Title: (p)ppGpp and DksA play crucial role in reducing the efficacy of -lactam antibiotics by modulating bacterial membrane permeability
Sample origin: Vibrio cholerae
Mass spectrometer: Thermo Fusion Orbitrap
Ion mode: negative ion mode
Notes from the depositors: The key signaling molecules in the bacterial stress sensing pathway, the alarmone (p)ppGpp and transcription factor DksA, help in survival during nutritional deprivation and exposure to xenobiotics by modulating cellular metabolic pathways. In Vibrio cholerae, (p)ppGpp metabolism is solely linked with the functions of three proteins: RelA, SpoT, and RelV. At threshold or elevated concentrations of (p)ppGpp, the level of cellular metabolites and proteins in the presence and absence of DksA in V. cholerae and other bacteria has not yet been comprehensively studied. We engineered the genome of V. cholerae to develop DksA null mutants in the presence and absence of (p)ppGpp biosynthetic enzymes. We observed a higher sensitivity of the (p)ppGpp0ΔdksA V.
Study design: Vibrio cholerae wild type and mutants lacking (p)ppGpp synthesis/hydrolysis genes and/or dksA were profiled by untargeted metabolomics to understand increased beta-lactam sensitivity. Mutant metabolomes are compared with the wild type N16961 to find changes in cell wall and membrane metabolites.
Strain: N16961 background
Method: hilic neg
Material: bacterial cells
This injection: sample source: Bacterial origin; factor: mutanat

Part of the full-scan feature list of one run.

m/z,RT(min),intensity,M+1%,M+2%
759.5186,0.97,2.5e4,-,-
295.1375,0.97,2.5e4,-,-
287.1057,0.97,1.9e4,-,-
321.1745,0.97,1.8e4,-,-
218.8172,0.97,1.6e4,-,-
327.1640,0.97,1.5e4,-,-
341.1796,0.97,1.3e4,-,-
285.1345,0.97,1.3e4,-,-
373.0827,0.97,1.1e4,-,-
369.1274,0.97,9.0e3,-,-
461.0313,0.97,8.5e3,-,-
313.1481,0.97,8.4e3,-,-
793.4201,1.00,3.2e4,-,-
248.0802,1.00,2.9e4,-,-
269.1314,1.00,2.5e4,-,-
176.8748,1.00,2.4e4,-,-
277.1447,1.02,1.5e4,-,-
199.1340,1.02,1.4e4,-,-
127.0034,1.02,1.2e4,-,-
353.2100,1.05,5.2e4,-,-
279.2331,1.05,5.0e4,-,-
241.1446,1.05,3.3e4,-,-
267.2331,1.05,2.9e4,-,-
239.2018,1.08,5.7e4,-,-
408.2063,1.08,4.9e4,-,-
305.1890,1.08,4.6e4,-,-
299.2229,1.08,3.7e4,-,-
367.1892,1.08,3.1e4,-,-
426.2167,1.08,2.4e4,-,-
93.0344,1.08,1.7e4,-,-
126.9527,1.08,1.6e4,-,-
472.2221,1.08,1.3e4,-,-
560.0838,1.08,1.2e4,-,-
207.1391,1.08,1.2e4,-,-
351.2179,1.11,5.8e4,-,-
297.0473,1.11,5.8e4,-,-
323.2230,1.11,5.8e4,-,-
185.1546,1.11,5.2e4,-,-
329.1526,1.11,4.6e4,-,-
224.0281,1.11,3.7e4,-,-
221.1548,1.11,3.5e4,-,-
195.1390,1.11,3.0e4,-,-
358.2135,1.11,2.4e4,-,-
255.1967,1.11,2.3e4,-,-
407.1690,1.11,2.3e4,-,-
283.2281,1.11,2.2e4,-,-
287.2229,1.11,2.1e4,-,-
289.1791,1.11,1.6e4,-,-
388.2247,1.11,1.0e4,-,-
152.0352,1.14,6.0e4,-,-
192.0666,1.14,3.9e4,-,-
239.1654,1.14,3.0e4,-,-
529.2444,1.14,2.7e4,-,-
311.2230,1.14,2.5e4,-,-
227.1652,1.14,2.3e4,-,-
257.1759,1.14,2.2e4,-,-
229.1809,1.14,8.5e3,-,-
728.2158,1.17,4.7e4,41,-
169.1233,1.17,4.2e4,-,-
167.0376,1.17,3.3e4,-,-
149.0094,1.17,2.9e4,-,-
163.0400,1.17,2.9e4,-,-
313.2386,1.17,2.5e4,-,-
225.1497,1.17,2.0e4,-,-
257.2123,1.17,9.7e3,-,-
373.1870,1.17,9.1e3,-,-
267.1141,1.20,5.6e4,-,-
505.2082,1.20,5.4e4,-,-
209.1547,1.20,5.3e4,-,-
119.9468,1.20,5.0e4,-,-
137.9178,1.20,4.1e4,-,-
126.0171,1.20,3.3e4,-,-
155.0713,1.20,2.6e4,-,-
145.9496,1.20,2.1e4,-,-
110.9578,1.20,2.1e4,-,-
121.9439,1.20,2.0e4,-,-
155.1076,1.20,1.6e4,-,-
492.1808,1.20,1.3e4,-,-
159.9652,1.20,1.3e4,-,-
359.1714,1.20,1.0e4,-,-
164.0716,1.20,8.3e3,-,-
146.0246,1.23,3.5e4,-,-
255.8222,1.23,3.4e4,-,-
153.0192,1.23,3.3e4,-,-
135.8947,1.23,3.2e4,-,-
305.1608,1.23,2.6e4,-,-
317.1607,1.23,2.5e4,-,-
285.2073,1.23,2.5e4,-,-
113.0606,1.23,2.4e4,-,-
241.1083,1.23,1.9e4,-,-
187.8609,1.23,1.7e4,-,-
99.0450,1.23,1.5e4,-,-
141.0920,1.23,1.3e4,-,-
129.0919,1.26,5.1e4,-,-
177.0557,1.26,3.1e4,-,-
199.1340,1.26,3.0e4,-,-
115.0035,1.26,2.7e4,-,-
164.0352,1.26,1.9e4,-,-
185.0819,1.26,1.8e4,-,-
227.1290,1.26,1.5e4,-,-
375.2027,1.26,1.5e4,-,-
103.0399,1.26,1.4e4,-,-
812.4887,1.26,1.4e4,-,-
136.0403,1.26,1.3e4,-,-
329.1608,1.26,1.1e4,-,-
201.1132,1.26,1.0e4,-,-
139.0036,1.26,1.0e4,-,-
150.0559,1.26,9.8e3,-,-
331.1765,1.26,8.4e3,-,-
422.2316,1.29,5.1e4,-,-
241.0732,1.29,5.1e4,-,-
159.1025,1.29,5.0e4,-,-
649.7133,1.29,5.0e4,66,-
343.1400,1.29,4.7e4,-,-
157.0869,1.29,4.3e4,-,-
364.2706,1.29,4.3e4,-,-
342.2400,1.29,4.0e4,-,-
247.0097,1.29,3.6e4,-,-
243.1603,1.29,3.4e4,-,-
313.1294,1.29,3.3e4,-,-
313.1196,1.29,3.1e4,-,-
145.0869,1.29,2.9e4,-,-
185.1183,1.29,2.9e4,-,-
728.5241,1.29,2.5e4,-,-
145.0498,1.29,2.5e4,-,-
238.0722,1.29,2.4e4,-,-
187.0976,1.29,2.1e4,-,-
199.0976,1.29,2.0e4,-,-
243.1239,1.29,2.0e4,-,-
171.0661,1.29,1.9e4,-,-
499.6498,1.29,1.8e4,-,-
245.1396,1.29,1.8e4,-,-
215.0925,1.29,1.6e4,-,-
173.1182,1.29,1.6e4,-,-
407.2208,1.29,1.4e4,-,-
275.1503,1.29,1.3e4,-,-
376.2267,1.29,1.2e4,-,-
371.1209,1.29,1.2e4,-,-
287.1502,1.29,1.1e4,-,-
127.0763,1.29,1.1e4,-,-
173.0819,1.29,1.1e4,-,-
74.0245,1.29,9.3e3,-,-
85.0293,1.29,8.0e3,-,-
159.0659,1.29,6.7e3,-,-
627.4091,1.32,4.2e4,-,-
713.4743,1.32,4.0e4,-,-
224.1656,1.32,2.7e4,-,-
314.2088,1.32,2.5e4,-,-
644.3394,1.32,2.5e4,-,-
646.3374,1.32,2.2e4,-,-
185.0091,1.32,1.4e4,-,-
715.4724,1.32,1.2e4,-,-
187.0248,1.32,1.2e4,-,-
316.1668,1.32,9.0e3,-,-
140.9860,1.32,9.0e3,-,-
254.9680,1.32,6.8e3,-,-
117.0555,1.35,3.2e4,-,-
234.9759,1.35,2.5e4,-,-
587.2313,1.35,2.2e4,-,-
624.4345,1.35,2.0e4,-,-
130.0872,1.35,1.4e4,-,-
140.9191,1.35,1.4e4,-,-
328.2244,1.35,1.3e4,-,-
228.9991,1.35,1.2e4,-,-
513.3295,1.35,6.9e3,-,-
232.9755,1.38,4.6e4,-,-
201.0255,1.38,4.4e4,18,-
338.2451,1.38,1.5e4,-,-
571.2547,1.38,1.4e4,-,-
290.8405,1.38,1.1e4,-,-
380.2250,1.38,8.8e3,-,-
190.0543,1.38,6.0e3,-,-
78.9187,1.40,5.9e4,-,-
356.1036,1.40,4.1e4,15,-
202.9874,1.40,3.3e4,-,-
378.2280,1.40,2.6e4,-,-
305.0871,1.40,2.1e4,-,-
307.0852,1.40,2.0e4,-,-
134.9433,1.40,1.9e4,-,-
584.1930,1.40,1.7e4,-,-
154.8495,1.40,1.7e4,-,-
71.0137,1.40,1.4e4,-,-
152.8513,1.40,1.4e4,-,-
187.0098,1.40,1.1e4,-,-
231.9504,1.40,1.1e4,-,-
192.9586,1.40,1.0e4,-,-
236.9713,1.40,9.3e3,-,-
324.9139,1.40,8.4e3,-,-
88.0402,1.40,8.2e3,-,-
372.6897,1.40,7.7e3,-,-
104.9537,1.40,6.7e3,-,-
238.8011,1.40,6.2e3,-,-
285.0730,1.40,6.0e3,-,-
268.7933,1.40,5.4e3,-,-
188.9717,1.40,5.1e3,-,-
225.1609,1.43,4.2e4,-,-
569.2651,1.43,3.8e4,31,-
143.9155,1.43,3.1e4,-,-
116.9723,1.43,2.4e4,-,-
174.0230,1.43,2.2e4,-,-
